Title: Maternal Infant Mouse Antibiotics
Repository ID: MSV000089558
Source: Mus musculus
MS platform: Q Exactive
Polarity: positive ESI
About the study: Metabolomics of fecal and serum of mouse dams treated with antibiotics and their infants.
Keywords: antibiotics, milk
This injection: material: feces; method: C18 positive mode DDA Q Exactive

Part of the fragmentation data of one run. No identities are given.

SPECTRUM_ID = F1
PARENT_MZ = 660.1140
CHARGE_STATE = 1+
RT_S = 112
[264.018] 100
[282.029] 56
[453.061] 36
[246.008] 13
[265.022] 11
[238.039] 9
[283.032] 8
[454.064] 7
[220.029] 4
[256.050] 4
[162.055] 3
[455.066] 2
[471.072] 2
[91.892] 2
//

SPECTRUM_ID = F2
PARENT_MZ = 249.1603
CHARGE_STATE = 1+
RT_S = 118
[249.160] 100
[151.123] 6
[59.050] 6
[226.923] 6
[195.101] 4
[70.066] 4
[164.070] 4
[160.075] 3
[135.081] 3
[113.964] 3
[206.023] 3
[79.927] 3
//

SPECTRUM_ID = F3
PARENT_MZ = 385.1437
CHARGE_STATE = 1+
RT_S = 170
[180.102] 100
[303.171] 24
[124.076] 15
[181.105] 10
[304.174] 5
//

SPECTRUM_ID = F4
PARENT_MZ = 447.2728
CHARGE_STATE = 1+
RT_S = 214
[447.273] 100
[95.086] 25
[81.070] 24
[251.180] 24
[269.191] 22
[109.101] 20
[107.086] 17
[287.201] 17
[393.279] 16
[159.117] 16
[253.196] 16
[123.081] 14
[133.101] 14
[147.117] 13
//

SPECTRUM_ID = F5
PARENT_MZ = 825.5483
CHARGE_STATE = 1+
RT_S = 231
[417.262] 100
[418.265] 83
[137.060] 16
[419.267] 12
[430.267] 10
[429.262] 10
[482.765] 9
[721.952] 8
[379.295] 8
[213.930] 8
[765.853] 7
[399.262] 7
[513.652] 7
[491.719] 7
//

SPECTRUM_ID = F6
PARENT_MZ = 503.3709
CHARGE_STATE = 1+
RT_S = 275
[503.371] 100
[262.253] 18
[93.070] 16
[67.055] 15
[85.029] 14
[175.112] 14
[91.892] 13
[95.086] 13
[123.044] 10
[107.086] 9
[175.148] 9
[484.498] 9
[206.181] 9
[362.214] 8
//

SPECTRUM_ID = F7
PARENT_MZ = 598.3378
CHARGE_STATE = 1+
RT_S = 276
[162.055] 100
[208.061] 98
[190.050] 38
[146.060] 35
[192.066] 32
[355.264] 18
[174.055] 14
[209.064] 10
[163.059] 9
[356.267] 4
[191.053] 3
[138.055] 3
[159.117] 2
[145.101] 2
//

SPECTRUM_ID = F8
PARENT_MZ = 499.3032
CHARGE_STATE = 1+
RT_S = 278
[499.303] 100
[89.060] 16
[91.891] 10
[149.096] 9
[59.050] 8
[347.375] 7
[434.702] 7
[177.113] 7
[424.787] 7
[494.579] 7
[172.860] 6
[133.102] 6
[97.903] 6
[192.903] 6
//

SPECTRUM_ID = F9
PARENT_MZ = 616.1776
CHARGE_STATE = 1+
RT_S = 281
[208.061] 100
[162.055] 77
[190.050] 33
[355.264] 26
[209.064] 13
[163.058] 13
[146.060] 7
[557.164] 7
[616.176] 7
[356.268] 7
[89.060] 6
[191.054] 5
[366.254] 4
[95.086] 4
//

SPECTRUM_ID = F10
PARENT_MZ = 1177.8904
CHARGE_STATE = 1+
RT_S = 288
[357.279] 100
[358.283] 17
[339.269] 12
[215.180] 6
[195.138] 5
[81.070] 5
[375.290] 5
[221.154] 5
[243.211] 4
[321.259] 4
[229.196] 4
[175.148] 4
[135.117] 4
[340.272] 4
//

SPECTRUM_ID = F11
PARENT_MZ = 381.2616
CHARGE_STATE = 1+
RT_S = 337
[381.262] 100
[118.086] 15
[72.081] 14
[81.070] 11
[91.892] 10
[89.060] 9
[90.977] 8
[71.086] 7
[70.066] 6
[367.421] 6
[207.788] 6
[57.070] 6
[131.072] 6
[314.141] 5
//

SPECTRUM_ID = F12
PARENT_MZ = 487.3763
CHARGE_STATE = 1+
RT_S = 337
[487.376] 100
[123.044] 3
[95.086] 3
[149.096] 3
[151.076] 3
[91.892] 3
[90.977] 3
[109.101] 3
[123.117] 2
[89.060] 2
[320.920] 2
[258.905] 2
[73.102] 2
[266.035] 2
//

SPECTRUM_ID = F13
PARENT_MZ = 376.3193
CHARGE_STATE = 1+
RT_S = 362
[376.319] 100
[90.977] 8
[85.065] 7
[95.086] 5
[97.065] 4
[121.101] 4
[107.086] 4
[123.080] 3
[95.049] 3
[113.096] 3
[71.086] 3
[217.144] 3
[149.060] 3
[91.893] 3
//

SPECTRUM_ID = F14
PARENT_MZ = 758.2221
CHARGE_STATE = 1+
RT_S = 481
[299.062] 100
[91.058] 51
[167.056] 50
[149.045] 39
[73.047] 37
[225.043] 30
[281.051] 27
[359.029] 26
[239.096] 25
[221.085] 20
[300.062] 20
[355.071] 13
[285.010] 8
[184.074] 8
//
